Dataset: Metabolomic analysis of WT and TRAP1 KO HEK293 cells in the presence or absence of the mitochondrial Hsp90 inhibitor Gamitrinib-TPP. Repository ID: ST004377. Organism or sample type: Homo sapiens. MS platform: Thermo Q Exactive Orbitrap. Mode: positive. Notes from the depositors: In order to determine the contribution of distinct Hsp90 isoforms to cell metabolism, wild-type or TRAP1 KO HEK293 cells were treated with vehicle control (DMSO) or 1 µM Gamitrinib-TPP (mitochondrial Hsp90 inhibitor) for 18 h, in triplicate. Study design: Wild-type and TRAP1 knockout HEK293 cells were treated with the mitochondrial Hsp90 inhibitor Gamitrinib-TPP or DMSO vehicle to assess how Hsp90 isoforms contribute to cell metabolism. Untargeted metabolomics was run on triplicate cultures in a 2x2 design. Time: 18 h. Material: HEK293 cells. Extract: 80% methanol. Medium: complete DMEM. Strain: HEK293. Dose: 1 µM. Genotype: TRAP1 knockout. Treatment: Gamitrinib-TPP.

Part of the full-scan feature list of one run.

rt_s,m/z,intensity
446,119.090,6.9e5
450,83.060,1.5e6
455,198.087,1.2e6
456,104.071,4.1e5
457,86.096,4.3e6
458,132.102,7.2e7
458,176.066,1.3e6
458,133.099,2.3e5
460,86.096,4.6e6
460,81.045,1.1e6
461,171.076,4.5e5
463,165.051,1.3e6
465,162.076,6.9e5
470,328.139,2.9e5
473,104.992,6.5e5
473,218.139,3.4e5
477,294.154,3.7e5
477,178.086,2.8e5
478,205.097,4.0e6
478,188.071,2.0e6
478,249.061,3.8e5
478,159.092,3.3e5
482,81.045,1.1e6
482,141.066,4.8e5
482,104.053,2.7e5
483,150.058,1.4e7
483,133.032,1.7e6
483,151.062,8.0e5
483,194.022,5.6e5
489,135.003,5.7e5
499,83.060,1.1e6
501,128.954,8.8e5
501,222.005,3.8e5
510,83.060,1.1e6
510,162.050,5.3e5
514,81.045,1.0e6
515,118.086,2.2e7
515,119.089,1.3e6
515,72.081,1.1e6
518,83.060,1.3e6
518,160.034,1.1e6
519,116.071,6.5e7
519,70.065,8.9e5
519,215.040,3.0e5
520,117.074,3.7e6
522,174.014,1.1e6
522,325.038,9.0e5
522,124.087,8.7e5
522,116.074,4.8e5
522,116.075,4.8e5
522,303.056,4.6e5
523,170.092,1.9e6
523,114.091,1.8e6
524,132.102,6.8e5
524,141.066,3.2e5
524,116.067,2.9e5
529,132.102,6.5e5
529,104.071,4.7e5
539,104.992,5.4e5
540,81.045,1.0e6
541,128.953,8.7e5
542,146.165,6.5e5
546,181.028,1.9e6
546,83.060,1.8e6
546,165.051,1.3e6
546,241.049,4.2e5
549,162.112,3.7e7
549,222.055,1.0e6
549,192.024,6.7e5
549,206.077,6.6e5
549,184.094,2.9e5
551,136.076,1.5e6
552,182.081,1.3e7
552,160.133,1.9e6
552,83.060,1.7e6
552,165.054,1.3e6
552,147.121,4.9e5
554,146.118,6.2e6
554,226.045,1.0e6
554,132.102,6.6e5
554,144.102,3.5e5
556,139.050,9.3e5
567,104.107,1.2e6
569,170.092,6.6e5
572,144.927,2.3e5
573,122.081,8.3e5
576,104.107,3.6e6
580,104.107,4.0e6
580,128.954,1.0e6
581,205.068,3.0e5
587,105.110,2.3e5
591,104.071,1.3e6
592,166.053,1.5e6
593,188.035,9.2e5
596,234.077,9.0e5
597,203.053,1.5e6
597,83.060,1.3e6
597,133.074,4.0e5
598,132.067,2.3e6
598,244.079,4.0e5
599,105.042,1.1e6
599,162.112,2.5e5
601,81.045,8.8e5
603,83.060,1.9e6
604,132.101,4.6e5
605,81.045,1.0e6
605,176.041,9.1e5
605,120.066,7.1e5
608,132.071,2.2e6
608,83.060,2.0e6
608,307.110,3.4e5
609,90.055,2.0e6
610,132.081,2.8e6
610,114.091,2.0e6
610,195.085,2.5e5
611,154.059,2.8e7
611,136.048,6.9e6
611,170.032,4.3e6
611,280.092,3.3e6
611,285.128,2.9e6
611,156.077,1.7e6
611,118.086,1.0e6
611,132.068,9.0e5
611,102.055,7.2e5
611,416.197,5.9e5
611,177.075,5.8e5
611,296.066,3.9e5
611,411.161,3.5e5
613,263.146,1.9e7
613,258.110,2.9e6
613,132.083,1.1e6
613,264.143,3.5e5
613,155.056,2.9e5
613,72.055,2.5e5
614,249.156,3.3e5
614,158.165,2.8e5
615,132.077,3.9e8
615,133.080,1.8e7
615,133.074,4.6e6
615,114.066,4.4e5
615,295.098,3.3e5
615,260.135,3.0e5
616,130.159,9.8e5
617,102.055,1.5e6
619,305.069,4.1e5
619,132.088,3.2e5
620,120.065,2.7e7
620,164.029,1.8e6
620,81.045,9.6e5
620,391.101,8.8e5
620,390.105,2.5e5
621,129.066,1.5e7
621,178.059,7.9e6
621,90.055,7.4e6
621,114.091,2.1e6
621,74.060,1.1e6
621,105.042,9.1e5
621,203.052,8.0e5
621,194.033,5.4e5
621,200.041,4.3e5
622,157.074,7.0e5
622,125.071,6.2e5
622,247.058,4.7e5
622,269.039,2.9e5
622,244.079,2.4e5
623,90.055,7.9e6
623,83.060,2.0e6
623,156.070,5.0e5
625,110.071,1.6e6
626,156.077,7.5e7
626,157.074,8.1e5
628,90.055,6.3e6
629,128.018,7.6e5
631,146.092,8.7e5
631,143.048,8.3e5
631,211.012,2.5e5
632,265.111,4.1e6
632,148.004,2.1e6
632,169.986,1.5e6
632,349.117,6.6e5
632,132.102,5.3e5
632,229.118,3.6e5
632,316.982,3.3e5
632,106.086,2.7e5
632,441.997,2.3e5
633,110.027,1.1e7
633,212.095,4.3e6
633,264.107,9.4e5
633,398.033,6.5e5
633,420.015,5.1e5
633,322.106,5.0e5
633,235.041,4.4e5
633,132.066,3.9e5
633,219.097,3.5e5
633,189.030,2.6e5
633,273.018,2.5e5
633,279.046,2.3e5
634,282.118,1.0e7
634,252.107,1.1e6
634,180.086,4.3e5
634,92.016,3.8e5
634,360.149,3.3e5
634,162.076,2.8e5
635,101.071,1.8e6
637,167.048,2.4e6
638,126.022,3.6e7
638,713.066,4.2e6
638,711.069,3.5e6
638,143.049,1.2e6
638,340.047,9.3e5
638,380.112,7.6e5
638,523.048,6.9e5
638,336.053,6.0e5
638,446.053,4.7e5
638,179.041,4.2e5
638,342.044,4.0e5
638,177.043,4.0e5
638,444.056,3.8e5
638,553.058,3.0e5
638,127.021,2.7e5
639,251.036,1.4e6
639,338.050,1.2e6
639,448.050,3.7e5
639,295.000,3.1e5
639,234.097,2.7e5
639,554.056,2.5e5
639,499.056,2.4e5
639,391.053,2.4e5
640,84.044,7.2e6
640,101.071,3.6e6
640,130.045,2.5e6
640,709.072,1.9e6
640,773.076,3.4e5
640,285.047,3.2e5
640,785.077,2.7e5
640,545.030,2.7e5
640,552.059,2.5e5
641,304.100,1.1e6
641,147.089,5.2e5
641,522.120,4.7e5
641,544.102,3.7e5
642,707.075,4.1e5
642,144.048,3.2e5
642,85.052,2.6e5
644,147.076,9.7e8
644,130.050,3.8e8
644,132.077,6.6e7
644,171.076,2.5e7
644,148.073,7.5e6
644,86.096,2.1e6
644,717.060,1.8e6
644,131.047,1.3e6
644,719.057,1.0e6
644,258.110,7.9e5
644,114.066,6.8e5
644,251.123,5.6e5
644,266.115,5.3e5
644,131.057,4.9e5
644,146.165,4.8e5
644,122.071,4.5e5
644,721.053,3.6e5
644,393.050,3.0e5
644,267.107,2.6e5
644,497.059,2.4e5
645,84.044,8.6e6
645,225.054,1.4e6
645,365.105,6.5e5
645,419.087,4.3e5
645,185.960,4.0e5
645,565.156,3.4e5
646,131.053,1.9e7
646,147.070,6.5e6
646,147.081,6.0e6
646,101.071,4.7e6
646,90.055,4.4e6
646,130.054,2.6e6
646,147.084,2.5e6
646,293.145,2.2e6
646,130.056,1.0e6
646,147.088,9.3e5
646,130.066,3.4e5
646,294.072,2.9e5
646,463.051,2.4e5
646,122.096,2.3e5
647,130.045,2.5e6
647,441.069,5.1e5
647,358.164,3.6e5
649,169.058,4.2e7
649,90.055,4.7e6
649,315.127,2.1e6
649,152.031,1.4e6
649,316.055,1.0e6
649,124.087,1.0e6
649,338.036,5.2e5
649,147.101,4.8e5
649,147.124,4.4e5
649,147.049,2.9e5
649,506.088,2.9e5
649,485.033,2.6e5
649,193.058,2.6e5
651,185.032,6.4e6
651,151.047,2.3e6
651,147.067,1.4e6
651,337.109,9.7e5
651,130.042,5.1e5
652,191.040,4.2e6
652,133.061,3.3e6
652,359.091,9.2e5
652,316.126,4.6e5
652,361.182,4.4e5
652,527.142,4.2e5
652,130.033,2.6e5
653,131.053,1.2e7
653,170.058,1.0e7
653,76.039,2.4e6
653,114.091,2.4e6
653,207.014,6.7e5
653,234.077,4.0e5
653,294.118,2.5e5
654,83.060,2.1e6
654,248.035,1.2e6
654,155.042,1.2e6
654,291.118,1.1e6
654,273.108,5.2e5
654,123.055,4.9e5
654,178.059,4.3e5
655,309.129,1.8e7
655,318.129,1.3e6
655,248.999,2.5e5
657,133.061,8.4e6
657,118.086,3.4e6
657,155.043,2.0e6
657,177.025,1.4e6
657,284.080,1.1e6
657,192.039,4.3e5
657,345.076,3.0e5
658,76.039,6.7e6
658,104.071,2.4e6
658,117.066,6.4e5
658,304.096,5.2e5
658,306.062,3.9e5
658,80.948,3.0e5
659,125.071,7.7e5
661,686.098,4.6e5
664,664.116,2.2e6
665,347.085,1.0e6
665,353.093,3.9e5
666,331.111,8.2e6
668,227.114,8.5e5
673,272.080,3.8e5
673,216.063,2.6e5
674,150.014,7.2e5
675,106.050,4.3e6
675,198.085,7.1e5
676,260.074,2.0e6
678,238.092,9.2e5
678,365.105,3.0e5
679,176.103,3.6e6
679,159.076,9.7e5
679,666.132,6.0e5
679,290.085,4.4e5
680,268.103,5.9e5
680,252.108,5.7e5
680,352.055,5.2e5
680,220.081,2.9e5
683,317.095,3.5e5
683,659.139,2.7e5
684,306.075,3.0e5
684,638.159,2.4e5
685,185.071,2.3e5
686,233.059,2.9e5
687,615.175,1.3e6
687,179.048,5.5e5
689,308.091,7.0e7
689,102.055,5.4e5
689,84.044,4.9e5
690,367.139,4.3e6
690,491.157,2.4e6
690,184.062,3.3e5
690,427.106,3.1e5
691,513.139,1.7e6
691,245.113,1.6e6
691,637.157,8.3e5
691,339.108,4.3e5
692,262.050,6.1e6
692,83.060,2.2e6
692,346.047,1.3e6
692,185.071,4.6e5
692,535.121,2.3e5
693,184.073,1.1e8
693,330.073,7.0e6
693,156.042,1.1e6
695,148.054,1.6e6
695,118.086,1.0e6
695,132.102,4.5e5
695,125.000,2.8e5
696,84.044,2.3e6
696,148.065,1.6e6
696,184.080,7.7e5
696,595.158,2.8e5
